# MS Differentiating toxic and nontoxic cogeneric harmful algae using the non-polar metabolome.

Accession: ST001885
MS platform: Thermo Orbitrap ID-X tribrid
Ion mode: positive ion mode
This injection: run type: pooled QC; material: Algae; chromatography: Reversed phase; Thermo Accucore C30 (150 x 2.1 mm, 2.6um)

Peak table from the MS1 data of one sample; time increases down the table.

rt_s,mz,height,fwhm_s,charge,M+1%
264,509.504,5.4e5,3,1,29
264,774.548,5.4e5,5,-,-
265,1297.955,2.0e6,5,1,91
265,371.316,1.1e6,17,1,30
265,932.661,4.3e6,4,1,64
265,563.467,2.1e6,6,1,50
265,545.456,1.9e6,4,1,48
265,592.650,1.3e6,4,1,51
265,614.481,1.2e6,4,-,-
265,1325.003,1.2e6,4,1,96
265,1016.755,1.1e6,4,1,70
265,1303.021,8.2e5,4,1,81
265,965.600,5.6e5,6,1,86
266,391.284,2.3e6,44,1,30
266,1002.739,1.8e6,4,1,81
266,677.619,1.1e6,3,1,47
266,608.525,9.2e5,6,1,35
266,635.572,6.1e5,4,1,33
266,335.258,6.0e5,6,-,-
266,960.692,5.6e5,4,1,61
266,691.635,5.4e5,4,1,68
266,540.535,5.4e5,7,1,39
267,761.677,2.2e6,6,1,54
267,605.525,9.8e5,10,1,53
267,908.239,3.0e6,3,1,77
267,569.435,1.4e6,4,1,43
267,733.645,1.0e6,4,1,49
267,1072.699,7.8e5,4,1,49
268,1147.909,2.8e6,4,1,74
268,1180.021,1.2e6,3,1,65
268,577.519,8.5e5,6,1,42
268,749.533,6.6e5,7,1,62
268,1171.908,6.2e5,3,1,64
268,626.535,6.0e5,5,1,37
268,601.423,5.4e5,5,1,50
268,1174.956,1.2e6,4,1,73
268,369.352,1.0e6,6,-,-
268,1202.003,5.4e5,3,1,68
269,825.549,4.0e6,3,1,51
269,771.573,1.3e6,4,1,52
269,1098.714,9.5e5,6,1,73
269,289.216,8.9e5,10,1,24
269,603.535,2.4e6,4,1,36
269,797.530,2.1e6,3,1,50
269,775.549,2.0e6,6,1,48
269,593.524,6.0e5,5,1,29
269,896.640,5.6e5,5,1,69
269,685.480,5.4e5,4,1,45
270,800.604,4.0e6,4,-,-
270,661.480,3.9e6,3,1,33
270,846.609,2.1e6,5,1,54
270,606.509,1.8e6,3,1,32
270,851.564,1.1e6,3,1,49
270,611.465,9.3e5,3,1,40
270,1198.927,9.0e5,3,1,30
270,592.494,8.3e5,4,-,-
270,1197.924,6.7e5,4,-,-
270,694.541,6.7e5,5,1,58
270,922.677,6.1e5,3,1,50
270,597.449,5.7e5,3,-,-
270,593.497,5.5e5,3,-,-
270,662.535,5.4e5,3,-,-
270,668.525,1.4e6,4,1,44
270,1224.971,9.6e5,3,1,82
271,640.530,8.0e5,4,1,42
271,587.467,7.9e5,6,1,39
272,651.438,2.1e6,7,1,46
272,926.266,1.0e6,4,1,92
272,595.472,3.5e6,4,1,40
272,1221.924,2.6e6,4,1,78
272,850.617,2.5e6,4,1,58
272,659.544,1.8e6,8,1,30
272,568.494,1.1e6,5,1,40
272,631.540,9.8e5,6,1,51
272,569.456,8.0e5,4,1,45
272,687.496,6.7e5,4,1,47
272,313.274,6.5e5,4,-,-
272,1060.802,6.1e5,4,1,58
272,1243.988,5.4e5,6,-,-
273,682.541,4.3e6,4,1,48
273,720.562,3.7e6,3,1,42
273,725.518,6.3e5,5,1,55
273,750.586,1.8e6,4,1,55
273,173.449,8.4e5,4,-,-
273,311.237,7.8e5,4,-,-
273,848.588,7.5e5,4,1,62
273,638.474,5.5e5,7,-,-
274,173.448,7.4e5,8,-,-
274,658.541,4.5e6,8,-,-
274,703.452,5.7e5,7,1,65
275,1099.318,1.1e6,5,1,87
275,1100.339,2.0e6,6,1,86
276,424.451,4.0e6,6,1,28
276,756.599,9.4e5,5,1,43
276,339.289,6.3e5,5,1,17
277,717.651,7.1e5,4,1,45
277,774.609,5.7e5,4,1,49
277,736.609,2.3e6,4,1,51
277,780.635,9.6e5,6,1,49
278,1129.685,4.1e6,5,1,64
278,754.619,3.5e6,4,1,46
278,661.480,2.0e6,7,1,46
278,684.556,7.5e5,5,1,40
279,478.389,1.2e6,13,1,41
279,784.588,5.6e5,4,1,52
279,756.556,3.2e6,5,1,55
279,806.614,1.2e6,4,1,49
279,436.342,7.8e5,10,-,-
279,797.589,6.4e5,5,1,44
280,632.525,4.1e6,4,1,43
280,760.588,2.8e6,4,1,48
280,637.480,1.0e6,5,1,51
280,761.512,6.7e5,5,1,53
280,759.567,5.5e5,4,1,42
280,1004.755,5.3e5,4,1,63
281,450.467,1.3e6,4,1,39
281,934.677,5.6e5,5,1,69
282,1028.755,8.7e5,7,1,66
282,649.588,8.1e5,4,1,46
282,959.680,6.8e5,7,-,-
283,550.629,3.6e6,4,1,41
283,707.703,9.4e5,7,1,44
283,691.635,8.8e5,4,1,42
283,705.651,6.9e5,4,1,36
283,413.266,6.6e5,10,1,25
283,535.433,4.4e6,4,1,39
283,1047.877,3.8e6,4,1,71
283,749.677,1.2e6,6,1,47
283,1138.956,1.1e6,3,1,77
283,949.605,6.1e5,4,1,66
284,1054.653,4.5e6,7,1,74
284,530.478,1.2e6,4,1,27
284,958.677,9.9e5,7,-,-
284,602.481,6.3e5,4,1,41
285,987.904,9.3e5,3,1,74
285,475.460,2.2e6,5,1,32
285,780.575,1.6e6,4,1,49
285,775.692,1.5e6,6,1,52
286,498.536,2.2e6,5,1,36
286,843.755,1.4e6,4,1,52
286,1123.909,7.8e5,3,1,87
286,511.531,5.9e5,4,1,25
286,526.567,1.4e6,4,1,40
286,936.270,1.2e6,4,1,60
286,993.053,1.1e6,3,1,86
286,935.250,1.0e6,6,1,70
286,1041.953,1.0e6,3,1,75
287,880.666,3.4e6,5,1,60
287,772.593,2.1e6,4,1,45
287,1117.984,1.2e6,4,1,87
287,1063.935,9.2e5,3,1,93
287,777.549,6.9e5,4,1,52
287,634.541,6.7e5,4,1,33
287,693.506,6.2e5,5,1,52
287,1140.970,5.7e5,4,1,34
288,806.591,3.6e6,4,1,47
288,710.572,2.7e6,5,1,43
288,688.551,1.6e6,4,1,54
288,497.515,1.4e6,5,-,-
288,589.483,1.3e6,4,1,40
288,1199.940,1.3e6,4,1,99
288,1275.971,1.0e6,4,1,105
288,665.514,9.5e5,4,1,54
288,786.601,8.8e5,5,1,47
288,571.472,8.7e5,4,1,30
288,703.470,5.7e5,6,1,45
289,1203.029,8.2e5,3,1,74
289,618.509,5.6e5,5,1,40
289,1115.924,4.6e6,3,1,88
289,566.598,1.5e6,4,1,29
289,580.614,1.2e6,4,1,43
289,1583.144,6.6e5,3,1,136
290,1344.987,1.4e6,4,1,111
290,1268.956,1.3e6,4,1,109
290,1225.956,6.9e5,4,1,119
290,637.480,3.5e6,6,1,40
290,1141.940,2.0e6,4,1,81
290,1273.911,1.3e6,4,1,78
290,615.498,1.1e6,4,1,39
290,660.556,5.7e5,6,1,56
291,1294.972,2.9e6,4,1,85
291,1398.989,1.5e6,4,1,108
291,792.606,1.2e6,5,1,40
291,1349.943,9.4e5,4,1,90
291,694.496,8.0e5,4,1,31
291,791.549,7.0e5,6,1,53
291,706.496,5.8e5,4,-,-
291,747.662,2.4e6,6,1,59
291,722.527,1.4e6,6,1,54
291,721.507,9.0e5,6,1,63
291,1369.938,7.3e5,3,-,-
291,1251.972,6.3e5,4,1,84
292,707.491,3.1e6,6,1,45
292,1299.927,2.6e6,4,1,86
292,1347.882,1.7e6,4,1,120
292,173.449,7.6e5,7,-,-
293,808.630,2.5e6,4,1,49
294,758.572,4.2e6,4,1,53
294,733.560,6.9e5,6,-,-
295,763.527,1.2e6,4,-,-
296,560.467,1.6e6,6,1,43
296,732.556,1.2e6,6,-,-
296,565.423,1.1e6,6,1,35
296,848.272,8.9e5,4,1,56
296,1030.771,8.8e5,7,1,57
296,1044.786,5.5e5,8,1,74
296,588.499,1.5e6,6,1,41
296,960.692,6.8e5,7,-,-
297,1054.771,1.2e6,5,1,60
297,969.621,5.4e5,10,1,67
297,984.692,1.0e6,5,1,74
297,964.666,9.4e5,13,1,75
297,644.525,7.6e5,6,1,44
297,413.266,7.4e5,21,-,-
297,1068.786,6.8e5,4,1,74
298,870.682,4.1e6,4,1,61
298,1151.940,8.2e5,4,1,68
299,582.509,4.0e6,4,1,39
299,587.465,2.7e6,4,1,42
300,804.575,2.6e6,5,1,50
300,479.493,2.1e6,6,1,34
300,566.598,1.6e6,6,1,44
300,580.614,9.6e5,5,1,54
300,661.480,2.9e6,6,1,42
300,806.591,2.5e6,4,1,47
301,687.496,3.2e6,5,1,47
301,770.651,2.4e6,6,1,51
301,710.572,1.0e6,6,1,48
303,436.342,8.6e5,16,-,-
304,982.257,1.6e6,4,1,87
304,478.389,1.7e6,18,-,-
304,732.556,1.1e6,6,-,-
304,287.201,1.0e6,6,-,-
304,684.556,9.1e5,9,1,52
304,644.561,5.6e5,7,1,43
305,630.546,1.6e6,6,1,36
305,692.619,1.3e6,4,1,53
305,706.635,1.0e6,4,1,52
305,615.498,7.9e5,4,-,-
305,622.541,5.7e5,3,1,37
305,1251.971,1.3e6,4,1,84
305,660.556,1.1e6,5,1,48
305,561.471,6.4e5,7,1,20
307,696.650,5.9e5,5,1,41
307,1000.284,5.4e5,5,1,79
308,1173.337,2.6e6,4,1,100
308,1174.357,2.6e6,4,1,105
309,663.496,1.7e6,5,1,44
309,1006.770,9.9e5,4,1,71
309,800.617,5.8e5,4,1,48
309,479.392,5.7e5,15,1,18
309,936.692,8.2e5,4,1,66
309,620.682,5.7e5,6,1,51
310,703.602,1.3e6,4,1,40
310,735.661,1.2e6,5,1,50
310,1020.786,8.0e5,4,-,-
310,688.197,8.0e5,4,1,26
310,616.497,1.3e6,4,1,37
310,717.617,7.1e5,5,1,60
310,583.470,5.5e5,7,-,-
311,784.588,2.2e6,5,1,62
311,693.578,6.2e5,5,1,50
312,789.543,7.9e5,4,1,58
312,761.677,1.8e6,7,1,55
313,741.575,1.3e6,4,1,51
313,629.523,6.0e5,4,1,40
313,882.624,5.5e5,6,1,69
313,1056.786,1.9e6,4,1,54
313,1070.802,1.2e6,5,1,79
313,1014.739,6.8e5,4,1,91
313,991.663,6.4e5,3,1,65
313,678.614,5.6e5,6,-,-
314,986.708,2.6e6,5,1,55
314,655.539,1.3e6,6,1,45
315,1068.669,8.4e5,4,1,75
315,607.541,7.9e5,5,-,-
315,794.591,7.3e5,3,-,-
315,537.535,3.5e6,4,1,37
315,624.640,2.0e6,4,1,39
315,638.656,1.6e6,5,1,44
315,928.664,1.6e6,4,1,47
315,538.483,9.9e5,4,1,37
315,629.454,9.5e5,5,-,-
315,864.635,6.9e5,6,-,-
315,521.456,6.8e5,4,1,35
315,681.468,5.7e5,5,1,55
315,582.593,5.4e5,5,1,38
316,562.483,4.0e6,6,1,37
316,633.557,3.0e6,6,1,54
316,1010.708,1.3e6,4,1,64
316,313.274,9.0e5,5,1,21
316,567.438,7.9e5,6,1,41
316,966.682,7.1e5,10,-,-
316,1080.786,6.2e5,4,1,82
316,239.179,6.1e5,4,1,17
316,591.498,4.3e6,4,1,44
316,1199.016,1.2e6,3,1,75
316,335.258,1.1e6,5,1,25
316,795.594,6.1e5,4,1,24
317,573.488,3.6e6,5,1,45
317,636.556,2.0e6,4,1,42
317,624.556,1.1e6,4,1,32
317,257.190,7.8e5,5,-,-
317,578.514,6.9e5,12,1,45
317,799.604,1.0e6,4,1,50
317,1500.029,1.0e6,4,1,139
318,908.530,3.7e6,4,-,-
318,1522.011,3.1e6,4,1,106
318,792.575,2.6e6,5,1,42
318,659.572,1.8e6,6,1,45
318,1815.212,7.5e5,4,1,132
318,1818.068,1.6e6,4,1,143
318,1229.987,5.9e5,4,1,101
319,1010.658,4.1e6,5,1,84
319,912.538,3.4e6,6,1,43
319,1088.834,1.5e6,5,1,85
320,532.439,1.1e6,4,1,29
320,639.496,1.4e6,5,1,40
320,1548.027,1.0e6,3,1,102
320,893.524,8.4e5,5,-,-
320,894.528,8.2e5,5,-,-
320,950.687,7.8e5,17,-,-
320,954.595,7.4e5,5,1,64
321,1572.027,8.9e5,3,1,108
322,1280.003,5.9e5,2,1,92
322,1253.987,5.5e5,3,1,94
322,632.561,2.3e6,4,1,48
322,590.514,2.0e6,5,1,34
322,613.624,1.1e6,4,1,37
322,564.535,9.6e5,4,1,40
322,646.577,8.2e5,4,1,54
322,627.640,5.7e5,3,-,-
323,289.216,4.0e6,6,1,26
323,685.551,9.4e5,3,1,68
323,735.661,6.7e5,5,-,-
323,714.521,6.0e5,3,1,55
324,623.503,3.8e6,5,1,44
324,679.470,1.8e6,5,1,39
324,924.693,1.2e6,6,1,72
324,951.690,5.9e5,19,-,-
324,720.597,5.7e5,6,-,-
324,962.708,5.6e5,6,1,84
324,881.542,5.3e5,3,1,49
325,1299.047,1.7e6,4,1,90
325,1566.039,1.4e6,4,1,123
325,731.484,7.6e5,4,1,49
325,702.547,6.5e5,6,1,51
325,1588.021,6.3e5,3,1,117
325,992.697,6.1e5,9,-,-
325,173.448,5.8e5,6,-,-
325,735.734,5.4e5,6,-,-
325,924.525,1.7e6,4,-,-
325,311.237,7.3e5,6,1,29
325,846.624,5.8e5,6,1,49
326,907.522,3.4e6,4,1,63
326,928.534,2.7e6,5,1,33
326,1012.637,1.9e6,4,1,67
326,1026.653,1.3e6,5,1,60
326,385.274,8.6e5,8,1,31
326,860.661,7.9e5,6,1,62
326,947.514,7.7e5,6,1,94
326,1850.056,5.7e5,3,1,111
326,632.525,1.7e6,7,1,48
326,800.625,8.1e5,6,1,57
326,649.519,6.8e5,4,-,-
327,779.564,1.6e6,5,1,55
327,1325.063,1.1e6,4,1,91
327,782.593,1.0e6,6,1,74
327,1593.058,7.1e5,4,-,-
327,1330.018,3.4e6,5,1,100
327,649.519,1.7e6,3,1,40
327,948.671,9.4e5,11,-,-
327,939.548,5.8e5,7,1,62
328,667.530,3.5e6,5,1,59
328,339.289,2.8e6,5,1,25
328,452.483,2.0e6,6,1,26
328,693.614,9.1e5,5,1,43
328,868.535,6.9e5,5,1,75
328,968.697,6.6e5,9,1,78
328,923.553,1.2e6,5,1,80
328,711.567,1.1e6,5,1,44
329,719.630,1.1e6,5,1,43
329,705.486,1.1e6,5,1,48
329,949.674,6.9e5,12,-,-
329,173.449,5.4e5,8,-,-
329,1356.034,2.4e6,4,1,105
329,886.677,2.0e6,4,1,66
329,1351.079,5.9e5,4,1,129
329,918.682,5.6e5,4,1,73
329,970.771,5.5e5,6,1,81
330,1012.724,2.2e6,4,1,70
330,1096.817,9.6e5,4,1,84
330,757.499,5.6e5,6,1,42
331,593.456,4.1e6,4,1,43
331,1082.802,1.6e6,5,1,73
331,956.755,1.1e6,4,1,73
331,815.559,3.1e6,6,1,69
331,838.634,1.9e6,5,1,67
331,478.389,1.8e6,10,-,-
331,910.677,9.2e5,6,1,49
